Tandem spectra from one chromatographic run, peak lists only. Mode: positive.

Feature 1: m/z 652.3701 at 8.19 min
169.136 10
180.114 5
185.166 15
197.129 13
199.184 6
213.161 29
235.102 5
244.060 4
244.129 100
245.130 6
246.139 9
282.214 5
310.215 16
311.213 8
313.179 5
401.009 4
419.759 4
434.014 5
439.236 6
440.241 8
443.141 5
471.203 5
474.048 5
476.026 6
477.098 5
550.079 5
620.165 5
622.031 17

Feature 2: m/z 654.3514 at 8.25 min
101.070 7
153.138 31
154.142 7
169.167 5
181.132 42
182.133 5
200.141 6
209.127 100
210.131 17
211.098 4
225.159 5
228.132 9
294.215 5
298.131 5
315.164 6
316.152 7
322.216 19
323.218 11
333.171 9
339.238 13
422.283 4
450.271 50
451.275 19
521.349 7
549.343 7
550.344 7
617.817 5
622.025 7

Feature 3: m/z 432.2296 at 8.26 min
125.071 16
136.116 7
137.071 100
137.117 7
139.082 10
140.074 8
163.111 8
173.093 8
182.126 37
209.075 8
219.155 9
221.163 34
238.995 9
249.160 29
251.173 7
266.218 15
294.216 11
307.886 9
311.022 7
336.923 7
343.153 7
378.996 8
379.850 7
387.195 19
389.191 9
391.002 7
396.028 7
430.197 8

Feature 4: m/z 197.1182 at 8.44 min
98.059 25
100.077 9
112.027 6
124.111 48
125.118 4
126.079 8
127.086 3
137.072 8
138.055 4
141.138 25
152.104 6
153.064 10
154.074 100
155.074 8
158.032 3
169.134 43
170.134 4
180.100 5

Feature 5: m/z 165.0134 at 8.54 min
114.952 16
120.969 19
124.992 22
133.013 48
149.048 17
151.022 100

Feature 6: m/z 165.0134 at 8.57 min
96.996 20
114.953 18
132.962 18
133.013 74
150.971 15
151.022 100

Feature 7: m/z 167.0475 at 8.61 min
120.079 9
121.065 8
125.061 7
133.012 13
151.024 100
152.030 7
157.001 9

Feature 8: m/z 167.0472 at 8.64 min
96.938 27
117.994 24
133.009 82
134.016 46
135.018 17
137.108 19
151.023 100
152.019 34

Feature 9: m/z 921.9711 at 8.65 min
181.064 31
250.942 23
299.134 60
300.021 30
381.180 23
412.974 25
419.197 29
419.714 21
472.132 27
501.823 23
503.870 22
530.060 23
546.044 26
565.972 31
577.541 26
580.821 27
622.012 23
639.006 22
640.274 22
644.013 100
653.112 32
669.797 24
671.025 23
729.953 30
732.403 23
810.090 23
852.103 27

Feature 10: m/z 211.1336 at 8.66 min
98.048 5
110.058 4
112.027 7
113.068 5
114.092 29
122.070 4
127.088 4
138.128 50
139.133 6
153.066 12
154.073 100
155.073 7
155.155 15
165.078 4
166.119 4
183.149 39
184.150 6
184.957 4
194.118 11
209.125 3

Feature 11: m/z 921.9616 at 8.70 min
125.090 47
130.054 64
199.073 39
223.093 44
230.966 43
238.136 45
260.161 41
289.813 51
302.113 52
339.943 56
380.043 42
463.749 44
471.549 50
548.919 38
584.008 55
622.048 100
630.122 38
648.570 39
651.982 44
678.796 38
685.300 42
721.170 42
772.902 38
777.837 48
818.539 45
838.170 40
849.855 41
864.836 41

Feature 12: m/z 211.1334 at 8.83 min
98.060 35
99.073 8
99.093 7
105.068 5
111.044 7
112.028 7
114.091 23
135.106 7
137.065 5
138.126 45
139.087 5
139.131 14
148.933 6
151.033 7
152.021 6
153.067 18
154.074 100
155.078 11
155.152 23
156.895 8
164.072 5
165.008 6
183.148 42
184.146 8
194.116 8
195.117 7
205.001 7
206.984 6

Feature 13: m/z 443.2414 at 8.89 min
99.051 5
137.020 5
157.019 5
171.090 6
172.877 5
179.020 6
183.988 6
195.112 5
219.138 7
233.125 100
234.127 16
235.100 5
237.086 5
241.073 5
242.935 7
248.107 6
249.996 6
251.135 29
251.181 7
252.136 11
277.233 6
281.011 7
285.065 5
303.081 7
303.114 14
325.059 7
339.001 6
420.171 7

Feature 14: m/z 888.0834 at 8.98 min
174.125 5
191.114 6
211.087 5
245.126 5
261.078 5
267.112 44
268.120 6
294.987 6
316.139 5
321.094 5
328.070 5
422.157 6
433.089 6
437.039 9
452.070 6
453.058 8
468.954 7
527.996 7
542.082 5
577.174 6
581.080 5
604.157 5
644.010 100
645.008 12
646.013 7
713.049 5
743.488 5
883.225 5

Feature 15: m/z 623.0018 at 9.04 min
269.939 5
289.945 7
291.938 5
331.953 12
333.945 4
351.958 7
353.952 4
393.970 21
413.978 18
415.972 15
455.986 19
457.982 6
475.992 23
477.989 39
540.005 100
541.010 12
558.017 34
559.016 5

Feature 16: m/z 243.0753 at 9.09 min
130.066 11
145.075 19
157.062 8
170.072 19
172.086 100
173.089 13
190.096 6
191.101 4
198.066 68
199.068 10
200.082 12
216.076 74
217.082 11

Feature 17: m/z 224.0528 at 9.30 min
147.115 52
149.102 31
149.142 54
163.121 31
169.036 32
171.018 38
177.147 50
178.971 42
190.997 66
196.134 33
196.973 33
208.007 51
209.013 100

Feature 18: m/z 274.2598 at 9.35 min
103.090 16
106.090 29
114.096 15
133.109 21
137.039 18
147.092 20
153.088 24
161.138 15
174.139 18
187.112 14
189.038 20
203.057 17
212.235 29
214.875 14
217.051 14
230.247 18
234.942 17
242.181 16
256.262 100
257.123 15
257.266 45
272.247 33

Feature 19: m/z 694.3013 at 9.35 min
126.056 8
138.089 6
156.077 23
157.094 8
167.081 9
175.107 19
185.092 9
203.105 10
259.069 43
260.075 6
264.234 9
271.140 10
292.228 36
301.150 8
310.238 100
311.240 20
328.158 14
360.121 7
393.275 32
411.289 18
439.195 11
456.219 15
458.693 33
459.193 9
460.208 6
460.714 9
539.255 11
622.029 20

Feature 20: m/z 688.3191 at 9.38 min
136.075 8
156.077 17
157.102 10
173.094 13
175.108 12
185.088 8
203.103 16
283.139 8
292.225 28
301.148 17
310.237 100
311.238 26
328.164 15
348.149 15
393.278 12
411.289 12
438.209 13
439.195 15
449.203 25
450.219 8
452.710 14
453.213 9
456.215 19
457.227 11
476.314 11
494.316 13
539.245 40
540.261 16

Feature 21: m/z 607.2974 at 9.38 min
110.068 15
126.055 24
136.074 34
156.075 31
157.093 16
173.093 28
175.111 24
185.093 22
239.114 20
240.094 16
252.096 19
253.122 16
271.137 26
292.225 61
301.150 15
310.237 100
311.240 19
323.130 15
328.160 38
340.165 15
348.161 27
384.181 20
393.275 35
438.216 22
439.192 18
449.199 18
456.225 35
539.250 35

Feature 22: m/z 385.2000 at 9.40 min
113.058 18
131.008 18
135.117 16
147.010 27
147.092 100
161.084 19
161.128 14
167.072 37
170.021 13
173.094 18
177.118 13
179.019 24
181.026 17
185.161 15
188.105 20
195.068 16
211.095 15
223.170 18
224.204 22
238.124 15
239.997 27
241.076 13
253.077 17
265.098 15
269.152 16
277.092 16
300.119 13
325.179 15

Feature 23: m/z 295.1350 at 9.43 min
103.054 21
113.035 10
117.069 7
120.080 100
122.088 7
123.039 7
125.077 8
130.066 48
135.970 6
144.078 7
162.995 6
176.022 8
177.047 7
178.130 13
200.052 6
204.090 8
205.082 6
206.105 7
220.075 8
221.117 7
222.132 40
223.130 13
229.045 6
232.118 8
240.137 8
261.188 7
268.229 6
295.139 12

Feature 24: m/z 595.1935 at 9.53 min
167.106 15
207.116 37
251.080 16
261.116 22
281.203 14
289.147 28
290.147 87
295.051 64
306.137 22
309.138 16
323.062 15
336.080 18
337.077 18
353.100 26
371.101 15
372.186 29
381.081 16
398.164 22
399.013 16
405.205 18
408.138 29
436.139 40
447.217 72
448.221 36
464.128 100
465.135 62
466.119 15
529.264 39

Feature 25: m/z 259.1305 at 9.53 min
95.063 4
107.047 5
123.055 27
124.066 6
135.049 4
137.081 5
138.076 4
149.009 4
165.097 6
169.103 4
195.012 4
199.084 4
203.083 9
205.127 5
207.030 6
208.047 4
212.106 5
215.083 8
216.088 40
217.095 100
218.100 9
221.009 4
224.982 6
225.043 15
226.055 4
226.151 5
227.028 5
257.025 4

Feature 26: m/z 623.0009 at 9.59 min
269.938 5
287.946 4
289.945 8
291.939 4
311.947 5
331.953 11
333.949 5
351.959 10
373.964 4
391.971 4
393.969 29
413.975 15
415.971 16
455.986 22
457.984 5
475.991 23
477.990 37
496.001 4
540.006 100
541.011 13
558.016 34
559.020 4

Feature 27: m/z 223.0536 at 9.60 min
102.950 16
133.104 20
135.086 14
161.901 16
166.084 36
176.989 21
181.095 21
191.001 29
193.005 19
202.965 14
207.042 19
208.033 19
209.009 100

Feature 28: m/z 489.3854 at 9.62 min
98.988 8
108.047 5
112.076 6
129.064 5
135.086 8
161.092 6
170.964 5
193.037 5
209.114 7
236.229 5
324.387 6
347.112 5
349.211 6
366.942 5
367.191 6
372.930 5
385.287 5
400.328 5
425.225 6
426.348 8
442.335 5
444.233 6
444.350 100
445.355 31
446.304 6
446.368 10
457.341 8
486.299 6

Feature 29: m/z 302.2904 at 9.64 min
102.082 12
106.085 24
113.060 21
119.867 10
137.045 10
156.064 15
160.078 23
169.068 8
195.099 12
199.101 9
209.031 8
210.817 8
212.119 8
213.089 12
223.051 10
238.255 8
241.113 15
241.140 13
258.137 9
258.165 15
258.285 9
259.028 8
260.874 8
262.029 12
281.087 10
282.051 11
284.290 100
285.294 33

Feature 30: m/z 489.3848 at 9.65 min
119.015 7
133.025 8
155.015 7
169.075 5
170.046 7
175.030 7
232.173 6
245.111 5
246.112 7
249.266 6
254.892 6
265.067 6
278.999 6
288.206 5
304.966 8
313.090 6
315.146 11
329.236 6
362.176 6
417.020 5
426.344 7
429.166 6
443.284 9
444.349 100
445.352 34
446.274 9
446.340 28
487.142 6

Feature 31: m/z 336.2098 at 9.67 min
109.040 7
121.076 8
131.084 6
133.067 8
146.065 7
147.086 6
150.099 6
151.086 8
162.076 5
163.116 5
192.989 5
193.167 50
194.172 6
194.989 8
221.163 71
222.164 11
225.045 5
228.996 11
235.157 8
239.175 100
240.176 7
245.039 8
245.072 6
248.004 7
249.003 7
271.095 5
277.015 5
316.198 6

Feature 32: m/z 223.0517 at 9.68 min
107.087 19
125.017 22
145.060 22
149.046 20
170.017 22
176.104 20
190.999 60
192.005 22
192.979 23
206.192 30
207.030 59
209.011 100
210.009 32

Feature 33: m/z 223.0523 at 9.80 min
109.087 18
118.040 22
123.083 23
166.019 19
181.091 26
182.960 19
182.998 29
190.999 60
192.142 17
196.979 23
207.029 76
208.033 31
209.010 100
210.005 20
210.996 31
215.010 25

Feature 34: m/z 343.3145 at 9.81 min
296.296 100
297.299 18
298.298 4
325.317 13
326.307 11

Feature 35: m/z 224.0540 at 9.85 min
119.932 24
134.103 25
139.039 24
155.015 29
165.023 25
171.010 49
176.969 25
191.003 78
191.039 24
191.060 24
191.987 21
192.007 38
198.933 22
207.037 76
208.036 39
209.011 100
209.038 38
210.990 22
214.982 27

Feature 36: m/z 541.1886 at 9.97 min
107.049 31
111.028 25
128.051 20
145.015 19
146.009 22
153.065 30
155.118 21
173.009 54
178.123 91
179.124 22
180.137 70
185.038 23
206.118 100
207.114 24
212.110 70
214.035 18
222.125 20
240.105 57
244.081 99
272.077 59
278.113 50
285.107 64
310.086 19
313.101 50
341.096 18
396.139 31
424.134 53
425.148 19

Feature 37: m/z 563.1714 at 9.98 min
147.053 5
223.106 11
249.087 4
271.145 6
274.117 8
292.129 4
318.071 8
318.104 4
335.083 14
354.177 11
363.080 14
364.084 4
398.169 5
400.132 3
417.173 3
418.127 15
420.139 7
446.120 13
448.128 5
464.128 100
465.129 27
466.121 15
497.240 10
498.241 6
499.256 4
517.209 16
518.217 6
545.190 5

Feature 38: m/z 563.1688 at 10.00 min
223.105 5
271.138 7
272.145 6
274.118 3
292.125 6
318.070 7
335.082 4
337.097 5
354.177 6
355.183 4
360.152 3
363.081 14
365.080 6
381.090 4
398.166 7
418.135 11
419.126 5
420.137 5
446.115 15
448.124 4
463.138 4
464.128 100
465.129 20
466.119 10
497.238 8
498.245 4
517.207 13
519.210 5

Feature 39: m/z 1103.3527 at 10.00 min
563.197 100
564.199 30
565.196 12
566.196 3

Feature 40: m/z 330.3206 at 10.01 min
107.087 100
121.100 78
135.045 70
139.110 60
142.089 72
149.094 84
152.109 61
157.082 71
163.113 65
167.154 79
173.008 78
175.151 72
182.054 64
183.103 61
184.146 78
186.056 79
187.074 76
187.114 60
191.095 74
215.066 66
223.069 74
223.115 62
229.061 76
239.081 70
245.081 75
246.021 69
269.197 82
284.146 82

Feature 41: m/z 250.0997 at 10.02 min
107.036 7
111.046 7
134.042 41
140.919 5
145.098 5
152.052 15
165.020 6
168.030 9
182.050 100
183.047 10
184.038 6
186.054 6
189.156 5
191.135 6
193.167 5
194.051 9
228.922 5
235.181 6

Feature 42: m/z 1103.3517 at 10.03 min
245.105 3
473.044 3
538.305 3
563.196 100
564.196 25
565.196 20
838.958 3

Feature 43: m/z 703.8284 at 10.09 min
126.054 9
129.066 6
136.077 6
145.098 9
159.088 11
170.082 6
173.090 14
186.085 14
205.095 8
237.123 8
247.108 10
264.231 19
283.140 6
284.130 14
292.224 29
293.231 8
301.144 21
310.234 100
311.238 8
323.135 6
450.207 6
450.722 6
451.198 6
459.205 8
468.707 7
494.323 6
605.812 5
644.014 21

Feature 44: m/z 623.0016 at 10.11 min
269.935 4
289.945 7
291.942 5
331.959 7
333.942 4
351.956 7
353.957 4
373.967 6
393.970 21
395.961 5
413.977 20
415.972 13
455.987 21
457.983 6
475.995 21
477.989 41
478.986 5
540.005 100
541.009 10
558.017 33
559.010 5

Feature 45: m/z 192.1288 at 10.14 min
100.075 4
107.051 4
109.064 8
118.067 5
119.049 100
120.050 14
121.064 3
129.102 3
149.942 3

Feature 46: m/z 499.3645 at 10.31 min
97.069 9
109.103 8
123.046 8
147.090 100
154.141 6
157.043 6
166.054 7
173.105 7
175.035 7
175.148 7
184.885 7
205.020 6
205.083 7
211.113 8
222.096 6
229.142 6
231.156 7
239.137 7
246.133 6
281.237 7
293.135 6
308.180 8
330.720 8
331.076 6
334.241 6
482.373 12
488.305 8
496.286 6

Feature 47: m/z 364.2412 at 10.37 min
109.039 5
116.070 7
122.082 5
123.054 5
125.070 4
133.073 5
135.089 6
147.098 6
165.139 5
170.993 4
184.202 5
191.055 7
217.131 4
219.045 4
221.201 34
222.198 5
231.186 5
242.099 5
249.164 5
249.195 100
250.199 20
252.127 4
267.205 64
268.207 9
275.067 5
281.038 4
327.074 4
362.353 5

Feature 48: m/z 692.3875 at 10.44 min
97.105 10
107.087 15
136.077 52
141.065 9
164.066 10
167.077 26
175.110 32
181.098 62
185.092 12
203.102 29
237.121 10
264.231 26
292.226 24
293.228 9
310.235 100
311.238 19
348.155 17
349.155 12
383.198 17
393.274 56
394.274 12
411.279 30
466.323 9
476.320 13
494.328 11
549.481 36
550.483 11
622.029 23

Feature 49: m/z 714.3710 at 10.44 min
107.087 35
135.077 34
154.096 37
182.898 37
193.084 33
213.110 38
243.042 34
251.092 34
263.069 34
297.130 33
305.141 37
337.158 48
343.227 34
359.151 37
363.053 33
385.248 33
390.278 42
462.299 44
506.352 42
511.839 34
527.036 33
530.222 100
551.508 39
575.495 40
670.371 91
671.377 37
696.401 34
698.381 42

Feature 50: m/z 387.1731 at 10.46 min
95.049 3
144.974 3
147.116 3
160.034 4
164.999 3
173.117 5
175.014 100
176.019 7
176.044 5
193.022 6
194.997 8
225.041 10
227.043 6
228.022 3
231.073 10
245.056 7
253.960 3
265.020 4
275.060 16
276.066 5
300.061 4
331.129 63
332.136 10
385.247 4

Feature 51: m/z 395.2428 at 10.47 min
112.043 7
116.071 26
124.052 8
165.093 5
174.969 5
182.190 47
183.191 6
184.208 5
194.070 6
200.198 12
234.191 19
238.158 6
252.208 100
253.213 20
254.219 95
255.223 12
262.192 10
280.198 6
291.165 6
298.211 6
305.267 19
306.277 6
325.271 5
340.141 5
349.262 13
351.271 23
352.277 5
377.259 5

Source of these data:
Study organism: Colostethus panamansis
Instrument: maXis
Medium: R2A broth
Extract: ethyl acetate
Setting: ventral skin
Study: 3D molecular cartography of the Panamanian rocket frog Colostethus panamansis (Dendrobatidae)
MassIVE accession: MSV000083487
